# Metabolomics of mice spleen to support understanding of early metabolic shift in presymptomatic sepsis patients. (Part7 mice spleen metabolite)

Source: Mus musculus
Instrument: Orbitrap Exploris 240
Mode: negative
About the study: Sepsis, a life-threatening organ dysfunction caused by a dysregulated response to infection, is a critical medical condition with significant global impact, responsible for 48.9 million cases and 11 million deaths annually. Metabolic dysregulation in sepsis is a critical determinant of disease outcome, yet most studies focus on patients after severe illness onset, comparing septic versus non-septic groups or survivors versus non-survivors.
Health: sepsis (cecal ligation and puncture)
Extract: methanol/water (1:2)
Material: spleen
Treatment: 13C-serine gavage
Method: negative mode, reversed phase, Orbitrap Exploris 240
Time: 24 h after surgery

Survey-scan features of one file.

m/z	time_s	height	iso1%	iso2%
212.024	79	7.1e4	-	-
185.845	79	6.9e4	-	-
257.072	79	3.7e5	12	9
202.084	79	2.7e5	-	-
275.908	79	2.4e5	-	-
237.934	79	1.5e5	-	-
149.046	79	9.4e4	-	-
247.963	79	8.1e4	-	-
308.971	79	6.9e4	-	-
396.163	80	4.3e5	19	-
220.083	80	3.5e5	11	-
266.088	80	2.7e5	10	-
366.152	80	2.7e5	-	-
232.094	80	2.6e5	-	-
437.190	80	8.9e4	-	-
384.073	80	7.1e4	-	-
347.995	80	6.6e4	-	-
279.066	80	6.4e4	-	-
273.911	81	5.5e5	-	-
309.887	81	5.3e5	-	-
311.884	81	3.2e5	-	-
110.985	81	2.3e5	-	-
299.938	81	1.9e5	-	-
263.961	81	1.6e5	-	-
345.864	81	1.4e5	-	-
344.948	81	1.3e5	-	-
269.927	81	1.3e5	-	-
301.935	81	1.2e5	-	-
347.861	81	1.1e5	-	-
422.107	81	1.0e5	-	-
361.010	81	9.3e4	-	-
365.005	81	8.3e4	-	-
382.922	81	7.6e4	-	-
316.026	81	7.3e4	-	-
274.919	81	7.2e4	-	-
284.948	81	7.2e4	-	-
340.964	81	7.2e4	-	-
271.924	81	7.0e4	-	-
380.925	81	6.6e4	-	-
265.958	81	6.6e4	-	-
283.940	81	6.5e4	-	-
262.105	81	5.5e5	10	11
368.059	81	4.5e5	14	7
152.002	81	4.0e5	-	-
110.976	81	1.3e5	-	-
346.944	81	7.0e4	-	-
221.843	81	6.4e4	-	-
225.897	82	3.0e5	-	-
274.152	82	2.7e5	9	-
135.902	82	2.6e5	-	-
215.905	82	1.9e5	-	-
217.902	82	1.2e5	-	-
274.070	82	1.1e5	-	-
227.895	82	9.7e4	-	-
219.846	82	9.3e4	-	-
137.899	82	7.4e4	-	-
288.132	83	2.0e5	-	-
170.941	83	1.3e5	-	-
270.121	83	1.1e5	-	-
179.928	83	1.1e5	-	-
126.881	83	1.1e5	-	-
180.974	83	9.9e4	-	-
289.116	83	9.5e4	-	-
197.902	83	9.0e4	-	-
170.871	83	8.6e4	-	-
134.988	83	8.0e4	-	-
189.957	83	8.0e4	-	-
238.093	83	7.0e4	-	-
185.845	83	6.4e4	-	-
215.160	83	3.6e5	-	-
313.953	83	3.4e5	10	66
105.019	83	2.5e5	-	-
152.120	83	1.8e5	-	-
304.870	83	1.4e5	-	-
323.982	83	1.1e5	-	-
334.011	83	1.1e5	-	-
183.848	83	9.9e4	-	-
128.878	83	8.1e4	-	-
187.861	83	7.6e4	-	-
136.910	83	6.9e4	-	-
172.868	83	6.7e4	-	-
256.955	83	6.6e4	-	-
206.104	84	2.2e5	-	-
146.082	84	1.5e5	-	-
339.838	84	1.4e5	19	39
170.833	84	7.1e4	-	-
118.051	84	6.2e4	-	-
215.067	85	2.9e5	10	-
348.859	85	1.3e5	-	-
263.002	85	8.1e4	-	-
184.986	85	6.5e4	-	-
259.023	85	1.3e5	-	-
343.995	86	1.7e5	13	-
225.055	86	1.7e5	-	-
131.046	86	1.3e5	-	-
321.966	86	1.0e5	-	-
111.020	87	4.9e5	-	-
389.168	87	4.6e5	16	-
243.062	87	9.0e4	-	-
345.178	87	7.0e4	-	-
88.040	87	3.8e5	-	-
207.045	87	1.1e5	-	-
259.002	87	1.1e5	-	-
168.030	87	1.0e5	-	-
276.114	87	9.9e4	-	-
408.051	87	8.3e4	-	-
220.083	88	3.9e5	12	-
283.078	88	3.6e5	14	-
351.105	88	2.9e5	-	-
173.009	88	2.9e5	-	-
115.088	88	2.2e5	-	-
266.088	88	2.1e5	-	-
333.094	88	1.9e5	-	-
300.006	88	1.7e5	-	-
373.058	88	1.6e5	-	-
101.024	88	1.1e5	-	-
142.051	88	9.9e4	-	-
248.974	88	6.2e4	-	-
274.105	89	4.7e5	-	-
87.009	89	3.1e5	-	-
260.089	89	3.1e5	-	-
308.099	89	2.9e5	17	-
328.037	89	2.6e5	-	-
119.035	89	2.3e5	-	-
259.986	89	2.2e5	-	-
324.094	89	1.6e5	-	-
417.917	89	1.5e5	26	-
304.000	89	1.2e5	11	-
388.057	89	1.0e5	-	-
267.994	89	8.2e4	-	-
249.957	89	7.1e4	-	-
283.942	89	1.8e5	-	-
293.971	89	1.1e5	-	-
285.940	89	9.9e4	-	-
308.971	89	9.5e4	-	-
239.929	89	7.1e4	-	-
323.023	89	7.0e4	-	-
162.839	90	3.9e5	-	-
160.842	90	3.8e5	-	-
344.947	90	1.6e5	-	-
237.934	90	1.4e5	-	-
164.836	90	1.2e5	-	-
346.944	90	1.0e5	-	-
354.976	90	9.7e4	-	-
126.881	90	9.3e4	-	-
187.120	90	8.7e4	-	-
319.000	90	8.2e4	-	-
134.988	90	8.0e4	-	-
187.861	90	7.3e4	-	-
170.871	90	7.2e4	-	-
128.878	90	6.2e4	-	-
217.866	91	4.5e5	-	-
127.870	91	4.2e5	-	-
155.874	91	4.0e5	-	-
205.840	91	3.1e5	-	-
207.837	91	2.9e5	-	-
157.872	91	2.8e5	-	-
197.902	91	2.2e5	-	-
219.845	91	1.7e5	-	-
238.875	91	1.5e5	-	-
183.848	91	1.5e5	-	-
197.808	91	1.4e5	-	-
195.811	91	1.2e5	-	-
229.874	91	1.2e5	-	-
161.850	91	1.1e5	-	-
163.847	91	1.1e5	-	-
221.842	91	1.1e5	-	-
209.834	91	1.0e5	-	-
257.819	91	9.3e4	-	-
255.822	91	9.2e4	-	-
185.845	91	9.0e4	-	-
219.863	91	8.0e4	-	-
123.902	91	7.7e4	-	-
199.899	91	7.7e4	-	-
179.936	91	7.1e4	-	-
256.955	91	6.9e4	-	-
347.911	91	6.7e4	-	-
170.833	91	6.7e4	-	-
180.900	91	6.6e4	-	-
159.869	91	6.4e4	-	-
199.805	91	6.3e4	-	-
129.867	91	6.3e4	-	-
239.903	91	6.3e4	-	-
445.053	92	5.1e5	-	-
348.859	92	1.5e5	-	-
100.934	92	1.5e5	-	-
304.870	92	1.4e5	-	-
148.879	92	1.0e5	-	-
163.941	92	9.6e4	-	-
248.904	92	8.9e4	-	-
101.941	92	7.8e4	-	-
210.879	92	7.2e4	-	-
173.926	92	6.9e4	-	-
162.893	92	6.1e4	-	-
222.098	92	4.5e5	-	-
258.075	92	3.9e5	-	-
590.194	92	7.4e4	-	-
235.039	93	5.6e5	-	-
201.088	93	5.5e5	-	-
128.035	93	4.5e5	-	-
279.036	93	4.5e5	-	-
260.089	93	4.0e5	-	-
130.062	93	3.9e5	-	-
533.106	93	3.8e5	-	-
248.071	93	3.4e5	-	-
145.062	93	3.3e5	-	-
232.931	93	3.2e5	12	-
188.942	93	3.0e5	-	-
246.109	93	2.6e5	-	-
375.188	93	2.0e5	-	-
160.062	93	1.5e5	-	-
316.000	93	1.4e5	-	-
229.937	93	1.3e5	-	-
157.931	93	1.3e5	-	-
146.046	93	1.2e5	-	-
143.952	93	1.2e5	-	-
132.030	93	9.0e4	-	-
154.947	93	9.0e4	-	-
300.005	93	9.0e4	-	-
189.940	93	8.8e4	-	-
71.014	94	4.1e5	-	-
229.048	94	4.0e5	-	-
85.029	94	3.1e5	-	-
102.949	94	2.8e5	-	-
175.025	94	2.2e5	-	-
219.015	94	2.0e5	-	-
331.948	94	1.7e5	-	-
236.005	94	1.5e5	-	-
250.003	94	1.5e5	-	-
162.982	94	1.5e5	-	-
103.004	94	1.4e5	-	-
205.035	94	1.4e5	-	-
237.025	94	1.4e5	-	-
83.014	94	1.1e5	-	-
145.014	94	7.8e4	-	-
101.024	94	6.1e4	-	-
445.158	94	2.4e5	-	-
383.047	94	2.0e5	-	-
355.009	94	1.9e5	-	-
290.088	94	1.8e5	-	-
272.934	94	9.0e4	-	-
115.004	95	2.1e5	9	-
289.937	95	1.4e5	-	-
435.958	95	1.0e5	-	-
335.942	95	9.2e4	-	-
471.935	95	8.1e4	-	-
306.989	95	7.9e4	-	-
167.017	95	7.9e4	-	-
353.056	95	6.8e4	-	-
106.981	96	7.0e4	-	-
79.958	96	6.2e4	-	-
221.902	96	9.0e4	-	-
125.018	97	9.7e4	-	-
329.008	98	8.1e4	-	-
315.885	99	3.8e5	7	56
325.913	99	1.3e5	-	-
279.908	99	1.2e5	-	-
533.222	100	2.1e5	21	-
317.937	100	1.2e5	-	-
319.934	100	7.8e4	-	-
249.055	100	7.1e4	-	-
196.028	101	7.3e4	-	-
460.205	103	1.3e5	17	-
146.046	103	1.9e5	-	-
270.911	103	1.4e5	-	-
280.940	103	1.1e5	-	-
272.908	103	9.0e4	-	-
290.968	103	7.0e4	-	-
207.837	104	3.7e5	-	-
205.840	104	3.6e5	-	-
209.834	104	1.2e5	-	-
187.874	104	1.0e5	-	-
255.822	104	9.3e4	-	-
238.875	104	8.6e4	-	-
257.819	104	7.6e4	-	-
195.811	104	7.5e4	-	-
213.873	104	7.1e4	-	-
148.879	104	6.5e4	-	-
123.878	104	6.2e4	-	-
275.919	104	6.1e4	-	-
207.931	105	5.6e5	2	4
197.902	105	4.0e5	-	-
219.845	105	1.9e5	-	-
163.941	105	1.5e5	-	-
161.850	105	1.4e5	-	-
163.847	105	1.3e5	-	-
219.863	105	1.2e5	-	-
197.808	105	1.2e5	-	-
199.899	105	1.2e5	-	-
179.936	105	1.1e5	-	-
223.902	105	1.1e5	-	-
153.913	105	1.1e5	-	-
129.867	105	9.6e4	-	-
189.871	105	8.6e4	-	-
133.907	105	8.0e4	-	-
465.787	105	7.8e4	35	-
91.912	105	6.4e4	-	-
221.842	106	1.3e5	-	-
307.856	106	1.1e5	-	-
511.793	106	1.0e5	-	-
494.790	106	6.4e4	-	-
198.936	106	4.8e5	-	-
134.865	106	4.7e5	-	-
155.874	106	2.6e5	-	-
136.863	106	1.9e5	-	-
157.872	106	1.8e5	-	-
126.881	106	1.7e5	-	-
180.900	106	1.5e5	-	-
170.871	106	1.5e5	-	-
136.910	106	1.4e5	-	-
336.859	106	1.3e5	-	-
128.878	106	1.1e5	-	-
172.868	106	9.8e4	-	-
256.955	106	9.5e4	-	-
257.914	106	7.8e4	-	-
231.871	106	7.6e4	-	-
189.858	106	7.5e4	-	-
344.866	106	6.9e4	-	-
238.858	106	6.4e4	-	-
229.874	107	2.2e5	-	-
239.903	107	1.5e5	-	-
365.008	107	1.4e5	-	-
164.836	107	1.3e5	-	-
185.093	107	1.3e5	-	-
183.848	107	9.9e4	-	-
187.861	107	9.9e4	-	-
330.040	107	6.7e4	-	-
185.845	107	6.3e4	-	-
375.037	108	1.7e5	-	-
134.988	108	1.1e5	-	-
354.980	108	1.1e5	-	-
162.893	108	9.1e4	-	-
254.982	108	1.7e5	-	-
101.941	108	1.1e5	-	-
748.398	109	8.4e4	47	-
270.010	110	5.3e5	9	7
251.973	110	4.1e5	7	34
322.039	110	3.5e5	-	-
419.933	110	3.5e5	22	6
330.072	110	2.9e5	-	-
349.120	110	2.8e5	-	-
173.009	110	1.9e5	-	-
517.134	110	1.6e5	-	-
286.062	110	1.6e5	-	-
241.945	110	1.6e5	-	-
407.016	110	1.4e5	16	-
251.115	110	1.2e5	-	-
242.015	110	1.2e5	-	-
243.941	110	1.2e5	-	-
278.049	110	1.1e5	-	-
653.940	110	1.1e5	36	-
205.968	110	1.0e5	-	-
373.927	110	1.0e5	-	-
324.036	110	9.2e4	-	-
208.972	110	8.7e4	-	-
303.005	110	8.2e4	-	-
89.941	110	8.1e4	-	-
218.013	110	7.8e4	20	-
349.058	110	7.7e4	-	-
345.045	110	7.3e4	-	-
407.932	110	7.2e4	-	-
329.990	110	7.0e4	-	-
335.076	110	6.8e4	-	-
319.961	110	6.8e4	-	-
215.009	110	6.4e4	-	-
215.996	110	6.3e4	-	-
274.980	110	6.2e4	-	-
89.024	110	3.6e5	-	-
400.055	110	3.4e5	18	-
446.061	110	3.0e5	16	-
143.935	110	1.1e5	-	-
232.041	110	9.6e4	-	-
307.000	110	9.5e4	-	-
103.920	110	8.4e4	-	-
258.999	110	7.8e4	-	-
234.007	110	6.7e4	-	-
87.925	110	6.1e4	-	-
389.005	110	6.1e4	-	-
276.139	111	5.0e5	10	-
250.965	111	2.6e5	-	-
328.982	111	1.7e5	-	-
240.937	111	1.3e5	-	-
242.934	111	9.8e4	-	-
582.866	111	8.9e4	30	-
252.962	111	7.6e4	-	-
374.987	111	7.2e4	-	-
318.953	111	7.0e4	-	-
273.972	111	6.4e4	-	-
158.908	111	6.4e4	-	-
319.028	112	6.4e4	-	-
285.103	112	9.2e4	-	-
161.850	112	8.5e4	-	-
170.833	113	6.9e4	-	-
304.869	114	2.1e5	16	-
243.099	114	1.0e5	-	-
323.029	114	9.3e4	-	-
89.024	114	3.4e5	-	-
303.029	114	2.7e5	13	57
293.000	114	2.5e5	-	-
348.859	114	1.9e5	-	-
